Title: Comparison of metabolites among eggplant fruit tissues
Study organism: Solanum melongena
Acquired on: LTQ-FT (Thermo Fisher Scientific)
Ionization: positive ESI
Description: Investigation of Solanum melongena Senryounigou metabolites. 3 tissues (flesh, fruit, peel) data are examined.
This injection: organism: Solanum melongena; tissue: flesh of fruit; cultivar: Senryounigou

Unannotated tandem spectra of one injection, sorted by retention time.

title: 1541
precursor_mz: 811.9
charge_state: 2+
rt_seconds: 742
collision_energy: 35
Product m/z, Intensity
666.2, 217
667.1, 59
680.1, 827
681.1, 164
722.5, 115
723.2, 153
727.8, 80
728.5, 46
736.4, 934
737.1, 1000
738.1, 93
787.9, 170
788.6, 164
793.3, 109
794.2, 61
994.5, 70
995.6, 42
1065.5, 106
1066.6, 73
1164.6, 271
1165.6, 181
1166.6, 47
1221.6, 124

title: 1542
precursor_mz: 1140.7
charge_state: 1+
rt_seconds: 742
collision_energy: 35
Product m/z, Intensity
1011.1, 65
1053.7, 46
1054.7, 40
1081.6, 1000
1082.7, 613
1083.6, 224
1084.7, 88
1121.7, 540
1122.6, 239
1123.6, 104

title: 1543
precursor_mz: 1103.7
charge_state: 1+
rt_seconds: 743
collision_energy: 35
Product m/z, Intensity
339.4, 66
485.3, 132
486.2, 163
514.6, 49
536.4, 59
607.4, 181
608.4, 46
632.4, 53
647.4, 280
648.4, 96
665.3, 1000
666.4, 551
667.5, 88
746.4, 57
834.4, 67
860.6, 41
874.7, 44
891.5, 57
892.1, 161
1043.5, 451
1044.5, 270
1045.7, 49
1083.5, 248
1084.5, 109

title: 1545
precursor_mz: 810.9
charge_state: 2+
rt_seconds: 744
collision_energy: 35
Product m/z, Intensity
666.1, 159
679.9, 294
680.6, 295
722.6, 127
723.6, 43
727.8, 50
736.7, 1000
737.7, 146
788.1, 169
789.3, 55
793.6, 61
994.5, 52
1065.6, 96
1164.6, 164
1165.7, 120
1221.6, 96
1222.7, 40

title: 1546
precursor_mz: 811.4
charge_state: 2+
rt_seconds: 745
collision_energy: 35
Product m/z, Intensity
665.9, 106
666.7, 74
680.2, 543
681.1, 132
722.6, 148
727.7, 66
736.7, 1000
737.6, 212
788.2, 170
793.2, 62
794.2, 51
1065.5, 59
1066.5, 49
1164.6, 178
1165.6, 122
1221.6, 81
1222.6, 55

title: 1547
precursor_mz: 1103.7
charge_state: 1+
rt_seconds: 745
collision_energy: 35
Product m/z, Intensity
339.1, 51
485.2, 119
486.3, 95
607.4, 103
608.3, 55
632.4, 69
647.4, 191
648.4, 83
665.4, 1000
666.3, 322
667.5, 68
834.4, 90
891.7, 77
892.6, 149
893.6, 97
1043.5, 291
1044.4, 245
1045.5, 46
1083.7, 225
1084.7, 121
1085.7, 57

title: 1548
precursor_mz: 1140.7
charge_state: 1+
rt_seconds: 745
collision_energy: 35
Product m/z, Intensity
1010.6, 60
1081.6, 1000
1082.6, 487
1083.6, 126
1084.7, 47
1121.7, 368
1122.7, 229
1123.7, 99
1124.8, 44

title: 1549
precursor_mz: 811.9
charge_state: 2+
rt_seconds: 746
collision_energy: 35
Product m/z, Intensity
308.2, 60
421.3, 45
456.3, 41
538.4, 52
666.2, 241
667.1, 45
671.7, 63
680.1, 871
681.2, 160
722.7, 221
723.6, 74
727.8, 80
736.5, 1000
737.1, 816
738.2, 95
788.2, 287
789.2, 60
793.2, 96
794.0, 44
994.6, 41
1065.5, 164
1066.7, 90
1067.7, 43
1164.6, 280
1165.7, 187
1166.7, 48
1221.6, 107
1222.7, 91

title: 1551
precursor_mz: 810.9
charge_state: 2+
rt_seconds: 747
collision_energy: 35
Product m/z, Intensity
657.2, 41
666.1, 270
667.1, 80
680.1, 1000
681.1, 150
722.7, 221
736.5, 916
737.1, 829
738.0, 96
788.0, 156
788.6, 169
793.7, 90
994.5, 83
995.6, 53
1065.7, 153
1066.6, 72
1067.7, 55
1164.5, 275
1165.6, 182
1166.8, 41
1221.7, 145
1222.6, 86

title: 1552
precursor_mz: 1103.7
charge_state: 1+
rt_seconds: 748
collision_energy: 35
Product m/z, Intensity
339.3, 70
485.4, 120
486.4, 146
504.4, 50
607.3, 182
632.2, 61
647.5, 273
648.4, 73
665.4, 1000
666.3, 386
667.3, 76
745.4, 48
746.3, 41
834.5, 48
891.7, 41
892.7, 137
893.6, 59
1043.4, 314
1044.5, 187
1045.5, 47
1083.7, 315
1084.7, 230

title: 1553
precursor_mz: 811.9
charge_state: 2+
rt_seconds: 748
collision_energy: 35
Product m/z, Intensity
666.1, 152
667.0, 42
680.1, 564
681.0, 72
722.7, 139
727.8, 72
736.7, 1000
737.7, 132
788.2, 142
789.1, 45
793.3, 66
1065.5, 88
1164.6, 133
1165.6, 88
1166.8, 43
1221.7, 60
1222.7, 46

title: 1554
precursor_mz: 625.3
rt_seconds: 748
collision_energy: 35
Product m/z, Intensity
195.1, 58
381.4, 88
395.4, 220
411.3, 65
412.6, 95
413.4, 442
414.4, 155
593.3, 121
594.4, 57
607.3, 1000
608.4, 487

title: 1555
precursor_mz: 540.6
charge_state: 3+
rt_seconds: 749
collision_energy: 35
Product m/z, Intensity
491.4, 152
498.0, 90
509.7, 65
525.5, 51
583.0, 45
736.6, 1000
737.6, 173

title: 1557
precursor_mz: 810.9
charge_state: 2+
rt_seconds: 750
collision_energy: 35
Product m/z, Intensity
666.1, 254
667.1, 54
680.1, 982
681.1, 160
722.6, 273
727.5, 44
736.4, 849
737.2, 1000
738.2, 55
788.2, 331
789.1, 50
793.4, 71
794.1, 66
994.5, 85
995.5, 47
1065.6, 131
1066.6, 68
1164.7, 236
1165.6, 195
1166.6, 69
1221.6, 116
1222.6, 77

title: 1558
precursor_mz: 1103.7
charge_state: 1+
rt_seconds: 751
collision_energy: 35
Product m/z, Intensity
339.3, 49
485.2, 152
486.3, 166
536.2, 51
607.5, 102
608.3, 53
632.2, 125
647.3, 254
648.4, 88
665.3, 1000
666.4, 479
667.4, 65
745.4, 49
834.6, 53
835.5, 41
859.8, 44
891.4, 46
892.4, 119
893.6, 73
1043.4, 382
1044.5, 224
1045.4, 63
1083.7, 237
1084.6, 138
1085.6, 47

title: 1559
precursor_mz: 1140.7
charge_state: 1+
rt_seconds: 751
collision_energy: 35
Product m/z, Intensity
1010.9, 48
1081.7, 1000
1082.6, 545
1083.7, 188
1084.7, 44
1121.6, 355
1122.7, 168
1123.7, 119

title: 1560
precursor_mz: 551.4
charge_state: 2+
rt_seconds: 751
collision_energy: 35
Product m/z, Intensity
183.2, 47
210.2, 140
228.3, 57
243.2, 53
324.2, 887
325.3, 100
389.9, 69
437.7, 47
438.3, 224
461.9, 77
480.9, 58
494.7, 155
495.4, 43
500.3, 55
536.8, 44
632.4, 125
633.4, 71
720.3, 124
752.8, 66
778.3, 1000
779.5, 312
780.5, 93
859.3, 138
860.4, 83
874.5, 56
875.2, 64
988.6, 156
989.6, 81

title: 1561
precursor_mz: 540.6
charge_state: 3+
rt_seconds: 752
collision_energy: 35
Product m/z, Intensity
491.5, 142
497.9, 79
509.9, 108
626.4, 42
680.3, 50
736.7, 1000
737.5, 341

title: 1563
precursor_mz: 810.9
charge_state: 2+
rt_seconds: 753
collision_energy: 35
Product m/z, Intensity
665.8, 76
666.6, 79
680.1, 620
681.1, 168
722.6, 140
727.7, 77
736.6, 1000
737.6, 180
788.2, 212
793.2, 111
794.0, 52
994.5, 47
1065.5, 88
1164.7, 221
1165.7, 97
1221.6, 88
1222.6, 59

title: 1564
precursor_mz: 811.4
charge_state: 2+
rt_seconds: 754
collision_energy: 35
Product m/z, Intensity
666.1, 196
667.1, 46
680.1, 622
681.1, 88
722.7, 162
727.7, 44
736.7, 1000
737.6, 201
787.9, 106
788.7, 112
793.1, 77
994.5, 49
1065.5, 83
1066.6, 57
1164.6, 188
1165.6, 114
1166.6, 60
1221.6, 84
1222.6, 59

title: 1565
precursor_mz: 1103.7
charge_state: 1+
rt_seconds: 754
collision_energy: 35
Product m/z, Intensity
485.5, 186
486.4, 86
487.3, 65
504.2, 49
536.3, 58
607.3, 107
632.4, 48
633.5, 54
647.4, 181
648.4, 65
665.3, 1000
666.3, 370
667.4, 55
892.5, 88
893.4, 70
1042.9, 52
1043.5, 210
1044.5, 161
1083.7, 167
1084.8, 115

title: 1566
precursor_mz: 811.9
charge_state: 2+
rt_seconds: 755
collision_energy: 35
Product m/z, Intensity
665.8, 89
666.6, 107
680.2, 530
681.1, 133
722.4, 94
723.1, 64
736.7, 1000
737.6, 225
788.2, 178
789.2, 52
793.3, 86
794.2, 42
1065.5, 80
1164.6, 170
1165.6, 104
1221.6, 61
1222.7, 58

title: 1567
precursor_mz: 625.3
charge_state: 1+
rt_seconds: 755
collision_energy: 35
Product m/z, Intensity
195.2, 48
322.5, 48
336.3, 43
349.5, 65
381.2, 94
383.2, 43
395.3, 187
396.3, 72
411.4, 171
412.7, 61
413.4, 516
414.4, 136
415.4, 57
448.3, 89
593.4, 217
599.4, 43
605.5, 57
607.4, 1000
608.3, 451
609.5, 41

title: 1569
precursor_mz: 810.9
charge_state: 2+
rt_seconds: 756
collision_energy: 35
Product m/z, Intensity
666.1, 194
667.0, 44
679.9, 354
680.5, 361
722.6, 150
727.9, 65
736.7, 1000
737.6, 141
788.3, 211
793.2, 51
793.9, 64
994.5, 57
1065.5, 86
1066.5, 59
1164.6, 205
1165.6, 94
1166.6, 55
1221.7, 94
1222.7, 56

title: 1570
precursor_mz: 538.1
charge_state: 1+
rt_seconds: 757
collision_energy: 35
Product m/z, Intensity
231.1, 96
306.1, 130
317.2, 67
334.1, 1000
335.2, 128
409.1, 621
410.2, 69
520.2, 126

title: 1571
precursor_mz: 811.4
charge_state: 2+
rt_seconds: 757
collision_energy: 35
Product m/z, Intensity
666.3, 212
679.8, 283
680.6, 362
722.7, 153
723.6, 47
727.7, 55
736.6, 1000
737.6, 213
788.1, 212
789.1, 69
793.3, 101
994.5, 46
1065.6, 94
1066.6, 45
1164.6, 195
1165.6, 117
1221.7, 86
1222.6, 52

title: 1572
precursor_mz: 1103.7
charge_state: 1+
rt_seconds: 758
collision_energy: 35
Product m/z, Intensity
391.3, 44
485.3, 102
486.2, 135
504.3, 62
607.5, 84
608.6, 51
632.3, 63
647.4, 217
648.3, 68
665.3, 1000
666.3, 396
667.5, 94
745.4, 47
834.5, 100
891.2, 47
892.4, 162
893.5, 77
988.7, 45
1043.4, 268
1044.4, 174
1083.7, 163
1084.7, 136
1085.7, 68

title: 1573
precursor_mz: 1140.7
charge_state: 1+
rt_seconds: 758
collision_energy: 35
Product m/z, Intensity
1081.7, 1000
1082.7, 562
1083.7, 184
1084.7, 55
1121.6, 457
1122.7, 233
1123.7, 118

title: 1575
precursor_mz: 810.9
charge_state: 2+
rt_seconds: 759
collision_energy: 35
Product m/z, Intensity
308.3, 53
666.1, 261
667.0, 66
680.2, 879
681.2, 157
722.4, 139
723.2, 213
727.8, 93
736.4, 1000
737.1, 955
738.0, 69
788.2, 300
789.0, 65
792.9, 51
793.7, 124
994.5, 83
1065.6, 131
1066.6, 86
1164.6, 311
1165.6, 183
1166.7, 54
1221.6, 165
1222.6, 119

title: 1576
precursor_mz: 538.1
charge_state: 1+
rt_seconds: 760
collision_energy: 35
Product m/z, Intensity
231.1, 103
306.1, 133
317.2, 84
334.0, 1000
335.1, 135
409.1, 621
410.1, 67
520.2, 91

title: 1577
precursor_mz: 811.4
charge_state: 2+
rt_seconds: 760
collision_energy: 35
Product m/z, Intensity
666.3, 169
679.8, 271
680.6, 297
722.7, 151
727.7, 54
736.6, 1000
737.7, 230
788.1, 153
793.0, 44
793.7, 53
994.5, 49
1065.5, 87
1066.6, 46
1164.5, 151
1165.5, 98
1221.6, 83

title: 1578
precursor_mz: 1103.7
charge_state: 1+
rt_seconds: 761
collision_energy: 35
Product m/z, Intensity
339.2, 68
391.2, 42
485.3, 110
486.4, 118
504.3, 66
607.2, 99
608.4, 57
632.5, 54
647.4, 177
648.6, 132
665.3, 1000
666.4, 358
834.4, 46
859.5, 54
891.6, 44
892.5, 80
1043.4, 259
1044.4, 215
1045.5, 89
1083.6, 94
1084.6, 132
1085.8, 42

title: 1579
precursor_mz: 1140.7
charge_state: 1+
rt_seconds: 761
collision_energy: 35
Product m/z, Intensity
1010.7, 97
1081.6, 1000
1082.7, 654
1083.7, 255
1084.6, 52
1121.6, 515
1122.6, 357
1123.7, 106

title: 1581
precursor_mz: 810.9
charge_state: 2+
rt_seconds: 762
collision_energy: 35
Product m/z, Intensity
308.3, 61
666.1, 271
667.0, 56
671.3, 46
679.8, 547
680.5, 607
681.5, 91
713.7, 47
722.7, 289
723.5, 67
727.7, 95
728.6, 61
736.3, 1000
737.1, 870
738.1, 113
787.9, 168
788.6, 191
793.0, 80
793.7, 92
994.6, 72
1065.5, 135
1066.6, 59
1164.5, 345
1165.6, 165
1166.6, 58
1221.6, 135
1222.7, 83
1223.7, 42

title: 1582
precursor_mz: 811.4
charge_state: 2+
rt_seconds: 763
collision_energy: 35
Product m/z, Intensity
666.1, 193
679.9, 347
680.6, 334
722.4, 95
723.2, 141
727.6, 44
728.4, 48
736.7, 1000
737.6, 213
788.2, 199
789.0, 77
793.1, 74
794.3, 48
994.4, 43
1065.5, 95
1066.5, 51
1164.6, 188
1165.6, 129
1166.6, 41
1221.6, 124
1222.6, 45

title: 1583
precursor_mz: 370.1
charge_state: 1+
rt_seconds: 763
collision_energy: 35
Product m/z, Intensity
160.1, 52
178.1, 1000
179.1, 64
352.2, 110

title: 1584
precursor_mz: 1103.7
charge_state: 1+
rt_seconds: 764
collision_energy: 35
Product m/z, Intensity
339.3, 70
485.4, 150
486.4, 122
514.4, 69
536.4, 59
607.4, 137
608.5, 74
647.4, 214
648.4, 85
665.3, 1000
666.4, 387
667.4, 53
834.5, 62
891.7, 66
892.6, 99
1043.5, 271
1044.5, 238
1045.4, 49
1083.6, 203
1084.7, 182
1085.6, 95

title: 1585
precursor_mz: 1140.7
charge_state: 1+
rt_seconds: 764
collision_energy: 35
Product m/z, Intensity
1010.5, 51
1081.6, 1000
1082.6, 449
1083.7, 215
1084.8, 82
1121.7, 396
1122.7, 281
1123.7, 117

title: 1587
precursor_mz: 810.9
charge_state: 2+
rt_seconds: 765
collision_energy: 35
Product m/z, Intensity
665.9, 101
666.7, 92
680.1, 579
681.0, 104
722.7, 174
728.1, 45
736.6, 1000
737.5, 177
788.1, 116
793.5, 65
1065.6, 75
1066.5, 57
1164.6, 180
1165.6, 97
1221.6, 79
1222.5, 63

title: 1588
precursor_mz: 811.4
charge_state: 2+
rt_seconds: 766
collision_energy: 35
Product m/z, Intensity
308.2, 50
666.2, 334
666.9, 45
679.9, 508
680.6, 512
681.6, 68
722.6, 214
723.6, 46
727.8, 87
736.4, 1000
737.2, 979
788.2, 273
789.1, 64
793.3, 105
794.2, 46
994.6, 51
1065.5, 128
1066.6, 75
1164.5, 258
1165.6, 168
1166.7, 75
1221.7, 142
1222.6, 106
1223.7, 42

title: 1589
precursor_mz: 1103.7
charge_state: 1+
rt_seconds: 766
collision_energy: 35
Product m/z, Intensity
339.3, 82
357.4, 46
391.3, 58
485.4, 70
486.4, 140
536.0, 61
607.4, 105
647.4, 155
648.5, 57
665.4, 1000
666.4, 299
667.4, 72
834.5, 58
892.5, 119
1042.9, 43
1043.5, 288
1044.5, 158
1045.4, 77
1083.6, 125
1084.6, 201

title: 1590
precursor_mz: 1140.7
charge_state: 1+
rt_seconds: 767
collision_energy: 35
Product m/z, Intensity
1010.9, 43
1081.7, 1000
1082.7, 476
1083.7, 129
1121.7, 312
1122.7, 238
1123.6, 74

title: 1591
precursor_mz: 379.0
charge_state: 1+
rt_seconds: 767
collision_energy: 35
Product m/z, Intensity
310.0, 1000
311.1, 137
312.1, 261

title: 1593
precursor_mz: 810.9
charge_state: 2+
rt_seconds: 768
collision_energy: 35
Product m/z, Intensity
308.3, 41
666.1, 203
680.1, 662
681.1, 141
722.7, 164
727.7, 83
736.7, 1000
737.6, 180
788.2, 173
789.2, 51
793.2, 103
994.6, 52
1065.5, 78
1066.5, 84
1164.6, 219
1165.6, 125
1166.5, 64
1221.7, 90
1222.6, 65

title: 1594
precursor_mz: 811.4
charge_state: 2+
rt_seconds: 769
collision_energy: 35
Product m/z, Intensity
308.2, 43
666.2, 244
667.2, 67
680.1, 772
681.0, 168
722.4, 143
723.1, 172
727.6, 46
728.5, 60
736.4, 1000
737.1, 854
738.0, 82
788.1, 263
789.0, 46
793.2, 118
794.1, 97
994.4, 76
995.4, 49
1065.5, 124
1066.6, 63
1164.5, 267
1165.6, 189
1166.5, 79
1221.6, 150
1222.7, 91

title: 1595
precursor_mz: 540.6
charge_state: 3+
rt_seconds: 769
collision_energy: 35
Product m/z, Intensity
491.4, 113
497.9, 58
509.8, 90
526.0, 48
680.0, 64
736.6, 1000
737.4, 218
738.1, 53

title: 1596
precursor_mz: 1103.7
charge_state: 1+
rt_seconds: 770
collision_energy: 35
Product m/z, Intensity
339.4, 61
485.5, 177
486.4, 119
504.3, 44
536.2, 51
607.4, 83
632.3, 62
647.3, 209
648.2, 119
665.3, 1000
666.3, 438
667.5, 80
745.4, 45
834.1, 43
891.7, 103
892.5, 65
893.3, 78
1043.5, 422
1044.5, 246
1083.6, 211
1084.6, 193

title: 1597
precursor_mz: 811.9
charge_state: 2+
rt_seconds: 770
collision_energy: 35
Product m/z, Intensity
666.1, 140
680.2, 640
681.2, 139
722.7, 180
728.2, 59
736.7, 1000
737.7, 269
788.0, 103
788.7, 83
793.2, 80
794.1, 52
994.6, 70
1065.5, 89
1066.6, 51
1164.6, 220
1165.6, 107
1166.5, 53
1221.6, 73

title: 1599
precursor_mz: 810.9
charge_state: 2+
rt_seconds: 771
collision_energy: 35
Product m/z, Intensity
665.9, 120
666.6, 107
679.8, 350
680.6, 336
722.6, 157
727.8, 49
736.6, 1000
737.6, 188
788.1, 149
789.2, 46
793.7, 66
994.5, 46
1065.5, 66
1066.5, 54
1164.7, 188
1165.6, 111
1166.6, 45
1221.6, 87
1222.8, 61

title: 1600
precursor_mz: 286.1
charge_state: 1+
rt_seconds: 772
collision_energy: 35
Product m/z, Intensity
124.0, 1000
153.0, 111

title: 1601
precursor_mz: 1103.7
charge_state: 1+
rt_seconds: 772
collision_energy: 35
Product m/z, Intensity
485.4, 172
486.4, 57
504.2, 42
536.3, 54
607.4, 118
632.4, 53
647.3, 168
648.4, 172
665.3, 1000
666.3, 382
667.4, 73
745.4, 44
834.5, 60
835.4, 72
859.5, 44
892.3, 97
893.4, 54
1043.4, 348
1044.6, 140
1045.6, 72
1083.6, 212
1084.8, 163
